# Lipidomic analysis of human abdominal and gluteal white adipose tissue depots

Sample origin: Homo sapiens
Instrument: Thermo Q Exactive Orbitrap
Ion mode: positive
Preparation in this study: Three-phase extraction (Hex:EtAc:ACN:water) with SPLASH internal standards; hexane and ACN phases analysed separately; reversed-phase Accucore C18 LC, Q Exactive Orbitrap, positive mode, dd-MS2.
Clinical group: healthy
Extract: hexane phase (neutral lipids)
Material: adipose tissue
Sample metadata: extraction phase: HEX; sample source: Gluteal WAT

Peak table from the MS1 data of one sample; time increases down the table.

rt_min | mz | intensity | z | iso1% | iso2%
8.05 | 694.4608 | 5.0e5 | 1 | 45 | -
8.05 | 601.4414 | 8.9e4 | - | - | -
8.05 | 259.1330 | 8.1e4 | - | - | -
8.05 | 454.8664 | 6.7e4 | - | - | -
8.05 | 315.2728 | 6.5e4 | - | - | -
8.05 | 251.0006 | 6.4e4 | - | - | -
8.10 | 419.3527 | 3.6e5 | - | - | -
8.10 | 530.4425 | 3.2e5 | - | - | -
8.10 | 546.4894 | 1.8e5 | - | - | -
8.10 | 359.2054 | 7.9e4 | - | - | -
8.10 | 504.8609 | 6.2e4 | - | - | -
8.10 | 409.2724 | 6.0e4 | - | - | -
8.14 | 626.2168 | 1.5e6 | 1 | 57 | 40
8.14 | 467.3178 | 2.7e5 | - | - | -
8.14 | 445.3360 | 9.4e4 | - | - | -
8.14 | 371.1019 | 7.9e4 | - | - | -
8.14 | 337.2357 | 7.4e4 | - | - | -
8.14 | 513.3363 | 7.2e4 | - | - | -
8.14 | 768.6348 | 6.8e4 | - | - | -
8.14 | 432.3328 | 6.7e4 | - | - | -
8.14 | 396.9076 | 6.6e4 | - | - | -
8.19 | 475.3797 | 2.2e5 | 1 | 30 | -
8.23 | 497.3616 | 2.6e5 | 1 | 36 | -
8.28 | 447.3842 | 3.7e5 | - | - | -
8.32 | 261.1117 | 7.5e4 | - | - | -
8.32 | 312.2256 | 5.8e4 | - | - | -
8.32 | 258.2070 | 5.6e4 | - | - | -
8.37 | 450.3475 | 7.5e5 | 1 | 31 | -
8.37 | 428.3655 | 5.5e5 | - | - | -
8.37 | 576.4669 | 4.1e5 | 1 | 39 | -
8.37 | 427.3582 | 3.0e5 | - | - | -
8.37 | 569.3650 | 2.3e5 | 1 | 37 | -
8.37 | 448.2929 | 6.9e4 | - | - | -
8.37 | 740.6045 | 6.4e4 | - | - | -
8.37 | 369.2645 | 5.6e4 | - | - | -
8.41 | 933.7767 | 1.0e6 | 1 | 66 | 20
8.41 | 569.3863 | 3.3e5 | 1 | 36 | -
8.41 | 564.4306 | 3.2e5 | 1 | 30 | -
8.41 | 466.3222 | 1.3e5 | - | - | -
8.41 | 485.3621 | 7.9e4 | - | - | -
